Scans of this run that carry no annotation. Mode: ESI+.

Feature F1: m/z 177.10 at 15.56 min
55.937	4
59.931	9
77.038	9
93.030	10
94.898	100
107.047	8
121.029	8
126.975	3
135.925	58
149.023	25

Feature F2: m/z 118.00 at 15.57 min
58.065	100
59.073	29
59.931	4
61.928	20
72.937	20
76.932	19
89.907	4

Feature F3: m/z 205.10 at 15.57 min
65.040	7
116.058	7
117.959	27
123.078	100
149.024	30
159.114	46
187.148	33

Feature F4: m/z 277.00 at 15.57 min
277.062	42
277.105	100
277.134	63
277.192	74
277.214	47
277.232	21

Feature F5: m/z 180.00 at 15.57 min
66.849	100

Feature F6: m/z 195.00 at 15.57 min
65.037	20
77.039	76
93.034	6
93.039	4
95.050	100
121.027	89
133.085	5
149.062	38
163.067	5
167.070	96

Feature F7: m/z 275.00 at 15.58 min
57.934	22
129.066	100

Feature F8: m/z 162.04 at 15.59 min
57.934	4
58.943	12
73.028	100
98.965	19
115.962	6
116.069	43
133.065	14
144.044	3
146.098	26

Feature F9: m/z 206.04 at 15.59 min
73.028	100

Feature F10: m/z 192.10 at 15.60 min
59.929	67
133.900	100

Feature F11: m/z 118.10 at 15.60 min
55.937	9
57.933	4
58.064	100
59.072	28
59.929	15
61.927	20
71.930	4
72.937	5
76.931	32
89.931	6

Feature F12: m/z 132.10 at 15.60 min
61.928	8
62.928	100
63.925	3
72.933	12
90.901	9
102.959	3
103.955	23

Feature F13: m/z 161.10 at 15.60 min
146.078	100

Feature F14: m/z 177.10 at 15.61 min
65.038	39
94.898	82
94.907	28
97.989	7
100.951	14
115.060	15
121.023	8
131.083	4
135.923	100
149.022	48

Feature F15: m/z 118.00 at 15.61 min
57.930	3
58.065	100
59.072	23
59.930	12
61.925	11
71.928	6
72.934	11
72.939	4
76.932	16
89.939	4

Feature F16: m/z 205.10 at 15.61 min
96.958	12
117.958	89
123.078	91
149.019	100
190.082	48

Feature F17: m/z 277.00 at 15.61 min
152.069	91
183.034	100
235.176	38

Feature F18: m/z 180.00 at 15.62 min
73.026	100

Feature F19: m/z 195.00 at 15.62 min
65.039	26
77.037	50
93.032	40
95.051	86
121.027	100
139.040	12
149.055	73
163.078	10
167.069	96
177.093	17

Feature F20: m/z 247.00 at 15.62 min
124.084	100

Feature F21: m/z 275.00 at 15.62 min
127.886	24
159.125	36
215.860	52
217.116	16
217.130	100
232.139	33

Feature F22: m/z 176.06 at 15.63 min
160.119	100

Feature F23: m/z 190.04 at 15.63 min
131.897	100

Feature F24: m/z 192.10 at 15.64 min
91.056	56
105.071	100

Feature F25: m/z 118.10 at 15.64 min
55.933	9
57.934	4
58.064	100
59.074	23
59.931	16
61.926	8
71.929	11
72.934	18
76.932	16
91.050	5

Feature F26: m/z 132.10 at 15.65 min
61.929	27
62.929	100
71.929	7
90.905	39
103.955	22

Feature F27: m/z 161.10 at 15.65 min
65.038	31
89.039	18
133.067	67
133.095	79
146.077	100

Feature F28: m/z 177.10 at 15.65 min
55.931	18
59.930	19
91.053	14
94.898	100
115.051	15
135.919	46
135.929	91
149.019	42
149.030	29
159.113	12

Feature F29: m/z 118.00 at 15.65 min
55.933	3
56.049	3
58.065	100
59.073	25
59.930	18
61.927	20
71.926	18
72.931	3
72.938	12
76.930	26

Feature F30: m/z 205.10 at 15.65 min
69.033	26
93.036	30
115.057	45
123.080	100
149.019	38

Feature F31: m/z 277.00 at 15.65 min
135.926	83
199.026	100
235.165	54

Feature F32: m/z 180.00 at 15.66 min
108.082	100

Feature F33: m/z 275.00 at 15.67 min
127.869	43
127.888	26
133.933	26
215.868	22
217.120	100
232.142	34

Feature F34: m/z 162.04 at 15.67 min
57.934	10
58.941	12
70.064	10
73.028	100
98.961	34
115.969	13
116.069	48
116.080	10
132.077	16
144.069	11

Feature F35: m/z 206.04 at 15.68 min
73.029	51
123.073	22
160.101	100

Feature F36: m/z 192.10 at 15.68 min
91.053	100

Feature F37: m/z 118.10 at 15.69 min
57.891	4
58.065	100
59.073	34
59.930	16
61.927	9
71.927	2
71.936	2
72.937	12
76.933	15
89.942	3

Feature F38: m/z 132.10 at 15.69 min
61.928	8
62.929	100
89.939	5
90.899	5
90.905	5
103.953	35

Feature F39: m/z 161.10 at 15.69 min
57.936	18
74.937	20
91.054	51
133.106	14
146.090	100

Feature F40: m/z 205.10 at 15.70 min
96.956	21
123.082	100

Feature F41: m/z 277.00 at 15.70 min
62.988	35
135.931	51
145.022	26
152.057	81
199.027	93
231.175	100

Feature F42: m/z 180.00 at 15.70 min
108.079	100

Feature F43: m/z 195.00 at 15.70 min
77.036	39
93.032	7
95.048	69
121.030	100
121.060	8
139.037	9
149.059	42
163.080	11
167.069	89
177.093	10

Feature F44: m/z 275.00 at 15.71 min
127.881	100

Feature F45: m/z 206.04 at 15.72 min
124.081	100
160.040	76

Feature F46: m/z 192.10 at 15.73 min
120.096	95
133.062	100

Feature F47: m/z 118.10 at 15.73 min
55.932	5
57.934	7
58.065	100
59.073	18
59.929	20
61.931	3
72.939	15
76.932	29

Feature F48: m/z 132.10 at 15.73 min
55.933	5
61.933	4
62.929	100
90.900	3
102.956	7
103.953	25
103.962	12

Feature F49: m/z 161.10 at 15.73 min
51.019	8
72.936	36
91.056	30
133.062	79
145.075	38
146.082	64
161.103	100

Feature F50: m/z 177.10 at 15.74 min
59.930	19
65.037	12
94.899	49
100.955	35
121.029	16
131.088	17
135.923	100
141.064	24
149.024	62
149.088	61

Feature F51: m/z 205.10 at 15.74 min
117.956	15
123.083	100
163.145	34

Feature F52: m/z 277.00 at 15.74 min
277.086	45
277.117	85
277.131	30
277.174	100
277.217	90

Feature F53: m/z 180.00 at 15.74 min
73.032	18
138.967	100

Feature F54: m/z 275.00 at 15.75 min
125.865	100
171.114	26

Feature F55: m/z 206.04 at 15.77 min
206.102	100

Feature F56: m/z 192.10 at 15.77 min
59.929	100

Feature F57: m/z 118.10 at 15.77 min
58.064	100
59.073	31
59.929	17
59.937	2
61.927	4
71.930	5
72.935	16
72.950	3
76.935	16
89.939	11

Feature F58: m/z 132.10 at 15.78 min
61.928	5
62.928	100
63.927	9
90.903	9
103.956	21

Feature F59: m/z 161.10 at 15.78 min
90.043	20
91.051	30
103.053	31
105.067	32
133.069	24
143.080	12
146.085	100

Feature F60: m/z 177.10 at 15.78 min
57.933	16
59.927	41
65.037	13
94.899	80
100.953	5
121.031	59
135.924	100
135.969	12
149.023	89

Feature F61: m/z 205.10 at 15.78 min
115.057	27
115.964	27
117.961	28
123.079	100
128.059	22
149.022	58

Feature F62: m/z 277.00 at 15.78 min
135.924	32
185.046	19
235.173	100

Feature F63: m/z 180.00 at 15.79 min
106.067	99
108.081	100

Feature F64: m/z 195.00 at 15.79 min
65.037	13
77.040	45
95.047	67
121.026	42
123.078	12
137.094	11
139.038	13
149.061	16
163.075	17
167.069	100

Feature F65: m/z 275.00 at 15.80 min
55.054	38
105.066	52
109.873	54
127.884	38
133.926	79
140.078	81
147.113	62
171.876	45
215.873	100

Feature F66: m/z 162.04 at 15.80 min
58.944	11
70.064	32
73.026	100
98.961	10
99.970	10
115.963	34
116.071	87
131.076	6
143.967	8
147.105	4

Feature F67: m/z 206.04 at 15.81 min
71.051	100
73.027	68

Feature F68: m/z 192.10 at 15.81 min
134.098	28
192.099	100

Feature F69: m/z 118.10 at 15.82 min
58.065	100
59.072	41
59.929	12
61.926	13
72.936	14
76.934	7

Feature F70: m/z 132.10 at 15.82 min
61.925	3
61.929	7
62.929	100
89.937	4
90.904	7
102.951	6
103.954	34

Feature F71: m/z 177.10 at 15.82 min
55.935	12
57.935	26
59.930	22
65.037	10
72.938	7
94.903	51
121.032	18
121.106	18
135.926	100
149.022	28

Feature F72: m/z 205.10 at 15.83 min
117.961	15
123.080	100
149.022	48

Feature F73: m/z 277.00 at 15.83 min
139.111	100

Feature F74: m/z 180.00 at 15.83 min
152.057	100

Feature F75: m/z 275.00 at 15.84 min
116.949	6
215.871	32
232.140	17
233.856	100

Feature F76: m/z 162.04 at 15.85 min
57.935	9
70.064	26
73.028	100
73.959	19
99.966	11
115.969	6
116.071	84
132.076	7
143.961	3
146.095	27

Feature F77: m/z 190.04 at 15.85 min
120.085	100

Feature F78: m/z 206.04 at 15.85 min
73.027	100

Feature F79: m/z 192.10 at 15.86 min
192.171	100

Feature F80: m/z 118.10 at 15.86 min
55.935	5
57.932	4
58.065	100
59.073	28
59.929	22
61.928	11
71.930	5
72.937	12
76.933	17
89.939	12

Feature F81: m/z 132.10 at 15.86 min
62.928	100
72.936	10
90.905	4
102.958	12
103.957	37

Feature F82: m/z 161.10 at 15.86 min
77.035	21
91.053	6
105.064	25
121.059	13
133.066	28
146.080	59
161.100	100

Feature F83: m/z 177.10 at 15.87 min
57.935	13
93.033	3
94.900	42
135.926	100
149.023	36
159.115	7

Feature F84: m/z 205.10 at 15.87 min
67.056	26
121.027	36
123.080	100
149.019	30
149.029	30

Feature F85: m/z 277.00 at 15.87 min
217.867	72
231.187	99
235.173	100

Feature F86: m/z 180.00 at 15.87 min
91.053	81
108.084	59
138.960	100

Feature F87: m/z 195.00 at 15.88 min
65.038	8
77.037	47
93.035	10
95.048	41
121.026	40
121.070	18
139.036	14
149.057	25
163.038	11
167.069	100

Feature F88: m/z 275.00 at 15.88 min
54.985	68
107.085	95
113.060	97
119.091	100
215.862	67

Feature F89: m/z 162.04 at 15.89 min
57.936	9
58.943	23
70.070	12
72.049	8
73.029	100
99.968	15
115.963	11
116.072	29
144.064	29
146.101	18

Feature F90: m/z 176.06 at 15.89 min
57.933	31
93.900	100

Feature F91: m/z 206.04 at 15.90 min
73.030	88
119.083	100

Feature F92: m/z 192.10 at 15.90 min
59.926	7
192.099	100

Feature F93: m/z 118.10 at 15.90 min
55.937	4
58.065	100
59.073	44
59.929	17
61.927	5
71.931	5
72.936	13
76.934	29

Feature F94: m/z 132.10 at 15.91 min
61.927	10
62.928	100
72.932	8
90.901	4
90.906	34
103.955	32
103.967	5

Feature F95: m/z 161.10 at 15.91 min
51.022	5
77.037	26
91.053	21
91.060	21
114.955	24
116.945	16
133.060	100
146.081	27
146.089	18
161.100	19

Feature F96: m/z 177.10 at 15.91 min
57.935	11
59.929	15
65.038	15
77.039	12
93.066	5
94.899	89
131.089	22
135.925	100
135.934	22
149.021	55

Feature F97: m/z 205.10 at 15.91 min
123.083	100
149.019	92
205.096	43

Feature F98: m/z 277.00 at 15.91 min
91.058	42
127.874	100
235.168	23

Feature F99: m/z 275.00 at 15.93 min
256.892	100

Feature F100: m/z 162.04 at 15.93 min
57.936	3
70.062	12
72.041	13
73.026	100
116.069	61
131.071	19
133.071	8
144.081	12
146.093	4
147.087	8

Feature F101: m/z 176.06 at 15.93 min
91.055	98
93.900	100
146.089	94
161.102	33

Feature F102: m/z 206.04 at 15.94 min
206.111	100

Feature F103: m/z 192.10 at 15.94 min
164.112	100

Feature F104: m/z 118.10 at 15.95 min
55.933	11
57.937	3
58.065	100
59.073	27
59.928	12
61.926	5
72.936	15
72.945	2
76.931	17

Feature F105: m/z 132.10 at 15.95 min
61.926	2
62.928	100
63.924	4
73.938	6
90.903	14
102.951	6

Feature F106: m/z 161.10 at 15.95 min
57.933	24
91.053	30
115.052	34
133.065	100
146.083	43
161.103	92

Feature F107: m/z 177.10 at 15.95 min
57.931	15
59.932	10
65.039	40
94.900	100
98.961	20
100.957	3
121.027	18
135.112	4
135.929	55
149.022	43

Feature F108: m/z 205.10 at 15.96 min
105.067	17
117.962	24
123.080	100
145.100	20
149.026	27

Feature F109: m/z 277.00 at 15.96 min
73.026	100
129.875	100
199.031	41
235.172	45

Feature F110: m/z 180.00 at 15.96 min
136.084	100

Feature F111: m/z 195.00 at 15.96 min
51.022	17
65.036	12
77.039	53
95.047	100
107.084	11
121.029	65
121.064	9
149.062	45
163.076	24
167.070	87

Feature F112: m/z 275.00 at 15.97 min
89.057	74
212.162	45
215.863	23
215.881	46
256.884	100

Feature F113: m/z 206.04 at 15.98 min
73.029	41
160.096	100

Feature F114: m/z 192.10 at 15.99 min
133.066	100

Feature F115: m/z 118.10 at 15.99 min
55.935	5
58.064	100
59.072	35
59.928	26
61.927	17
71.925	8
72.937	27
76.928	9
76.936	8
89.939	6

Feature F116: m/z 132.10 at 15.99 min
62.928	100
89.944	8
90.901	12
90.941	19
102.954	3
103.952	33

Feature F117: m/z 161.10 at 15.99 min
91.053	19
118.042	43
133.065	68
143.080	12
146.085	60
161.099	100

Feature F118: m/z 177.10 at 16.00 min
57.935	7
59.929	14
65.038	4
72.938	16
91.051	26
94.901	100
119.052	20
135.926	95
149.023	99
159.082	17

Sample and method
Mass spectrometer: ABI Sciex 5600 TripleTOF
Sample: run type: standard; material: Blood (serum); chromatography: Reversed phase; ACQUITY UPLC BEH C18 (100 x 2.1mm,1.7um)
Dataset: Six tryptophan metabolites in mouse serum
